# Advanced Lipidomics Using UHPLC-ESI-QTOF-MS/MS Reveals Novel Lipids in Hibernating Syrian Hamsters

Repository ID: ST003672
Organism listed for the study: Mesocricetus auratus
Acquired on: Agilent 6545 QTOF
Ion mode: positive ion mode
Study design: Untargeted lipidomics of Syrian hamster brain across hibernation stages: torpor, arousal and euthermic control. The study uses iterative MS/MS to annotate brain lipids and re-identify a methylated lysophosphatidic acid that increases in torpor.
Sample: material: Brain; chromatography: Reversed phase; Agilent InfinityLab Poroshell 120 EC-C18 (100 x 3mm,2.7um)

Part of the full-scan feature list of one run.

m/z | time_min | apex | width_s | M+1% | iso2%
844.531 | 3.29 | 8.9e2 | 24 | 39 | -
527.435 | 3.29 | 7.2e2 | 106 | - | -
596.355 | 3.29 | 6.5e2 | 5 | - | -
312.362 | 3.29 | 3.9e2 | 20 | - | -
226.133 | 3.29 | 3.9e2 | 37 | - | -
587.427 | 3.32 | 6.1e2 | 10 | - | -
636.395 | 3.32 | 5.1e2 | 7 | - | -
497.424 | 3.32 | 4.7e2 | 24 | - | -
279.094 | 3.32 | 4.3e2 | 6 | - | -
150.112 | 3.33 | 9.2e2 | 66 | - | -
850.578 | 3.33 | 7.9e2 | 37 | 55 | -
449.302 | 3.35 | 1.1e3 | 5 | - | -
295.274 | 3.35 | 1.1e3 | 6 | - | -
722.502 | 3.35 | 6.1e2 | 20 | - | -
637.418 | 3.35 | 5.1e2 | 12 | - | -
863.545 | 3.35 | 5.0e2 | 30 | - | -
823.552 | 3.35 | 4.6e2 | 37 | - | -
385.357 | 3.38 | 1.5e3 | 6 | - | -
834.584 | 3.38 | 1.5e3 | 27 | 62 | -
818.588 | 3.38 | 1.2e3 | 10 | 62 | 26
566.380 | 3.38 | 1.1e3 | 5 | - | -
339.299 | 3.38 | 9.0e2 | 6 | - | -
718.429 | 3.38 | 7.9e2 | 8 | - | -
662.407 | 3.38 | 6.7e2 | 10 | - | -
644.392 | 3.38 | 4.4e2 | 12 | - | -
172.115 | 3.38 | 3.8e2 | 16 | - | -
454.389 | 3.40 | 8.3e2 | 6 | - | -
661.419 | 3.40 | 7.6e2 | 9 | - | -
728.449 | 3.40 | 5.3e2 | 5 | - | -
350.326 | 3.40 | 5.0e2 | 125 | - | -
872.550 | 3.40 | 3.9e2 | 14 | - | -
427.389 | 3.40 | 3.9e2 | 31 | - | -
796.533 | 3.42 | 6.4e2 | 11 | - | -
370.295 | 3.42 | 6.3e2 | 6 | - | -
679.473 | 3.42 | 4.9e2 | 43 | - | -
712.488 | 3.42 | 4.1e2 | 5 | - | -
742.465 | 3.43 | 1.2e3 | 6 | - | -
568.359 | 3.43 | 1.1e3 | 5 | - | -
860.528 | 3.43 | 1.0e3 | 9 | 50 | -
862.541 | 3.43 | 9.3e2 | 30 | - | -
328.320 | 3.43 | 5.0e2 | 9 | - | -
377.265 | 3.43 | 4.1e2 | 8 | - | -
702.535 | 3.43 | 3.9e2 | 34 | - | -
392.327 | 3.46 | 1.5e3 | 8 | 35 | -
618.376 | 3.46 | 1.4e3 | 6 | - | -
604.360 | 3.46 | 1.2e3 | 5 | - | -
286.274 | 3.46 | 8.1e2 | 5 | - | -
469.391 | 3.46 | 7.5e2 | 21 | - | -
716.414 | 3.46 | 6.4e2 | 6 | - | -
628.499 | 3.46 | 5.5e2 | 127 | - | -
562.350 | 3.48 | 1.8e3 | 7 | - | -
620.403 | 3.48 | 1.7e3 | 6 | - | -
816.574 | 3.48 | 1.1e3 | 11 | 61 | -
776.540 | 3.48 | 4.1e2 | 8 | - | -
384.296 | 3.48 | 4.0e2 | 66 | - | -
842.516 | 3.50 | 8.4e2 | 10 | 42 | -
339.289 | 3.50 | 6.6e2 | 6 | - | -
702.434 | 3.50 | 4.0e2 | 11 | - | -
455.384 | 3.50 | 3.9e2 | 17 | - | -
155.154 | 3.50 | 3.9e2 | 16 | - | -
832.567 | 3.53 | 1.2e3 | 22 | 56 | -
822.548 | 3.53 | 8.7e2 | 34 | - | -
558.422 | 3.53 | 5.1e2 | 59 | - | -
691.529 | 3.55 | 1.4e3 | 4 | - | -
369.240 | 3.55 | 9.3e2 | 6 | - | -
325.284 | 3.55 | 8.4e2 | 6 | - | -
726.603 | 3.55 | 7.9e2 | 6 | - | -
327.301 | 3.55 | 4.7e2 | 9 | - | -
411.312 | 3.58 | 6.6e2 | 5 | - | -
395.356 | 3.58 | 4.5e2 | 58 | - | -
541.386 | 3.58 | 4.1e2 | 11 | - | -
636.423 | 3.60 | 1.3e3 | 5 | 40 | -
572.369 | 3.60 | 4.1e2 | 3 | - | -
688.518 | 3.60 | 3.9e2 | 37 | - | -
373.353 | 3.60 | 7.3e2 | 3 | - | -
283.274 | 3.60 | 5.8e2 | 3 | - | -
820.532 | 3.60 | 5.1e2 | 72 | - | -
644.394 | 3.60 | 4.6e2 | 7 | - | -
545.415 | 3.60 | 4.2e2 | 12 | - | -
615.488 | 3.60 | 4.0e2 | 27 | - | -
650.438 | 3.61 | 1.3e3 | 11 | 44 | -
665.456 | 3.61 | 4.3e2 | 11 | - | -
485.395 | 3.61 | 4.2e2 | 22 | - | -
496.420 | 3.63 | 1.4e3 | 110 | - | -
511.400 | 3.63 | 7.4e2 | 59 | - | -
530.320 | 3.64 | 1.0e3 | 5 | - | -
688.454 | 3.64 | 8.4e2 | 3 | - | -
453.398 | 3.64 | 5.4e2 | 110 | - | -
846.512 | 3.64 | 4.6e2 | 7 | - | -
571.430 | 3.64 | 4.4e2 | 14 | - | -
105.028 | 3.64 | 4.3e2 | 9 | - | -
689.453 | 3.64 | 7.4e2 | 5 | - | -
666.467 | 3.64 | 4.7e2 | 3 | - | -
594.376 | 3.67 | 1.8e3 | 5 | 28 | -
433.364 | 3.67 | 1.5e3 | 5 | - | -
788.542 | 3.67 | 1.3e3 | 6 | 46 | -
540.446 | 3.67 | 1.1e3 | 115 | - | -
452.394 | 3.69 | 1.7e3 | 101 | - | -
433.331 | 3.69 | 1.0e3 | 10 | - | -
379.282 | 3.69 | 9.5e2 | 5 | - | -
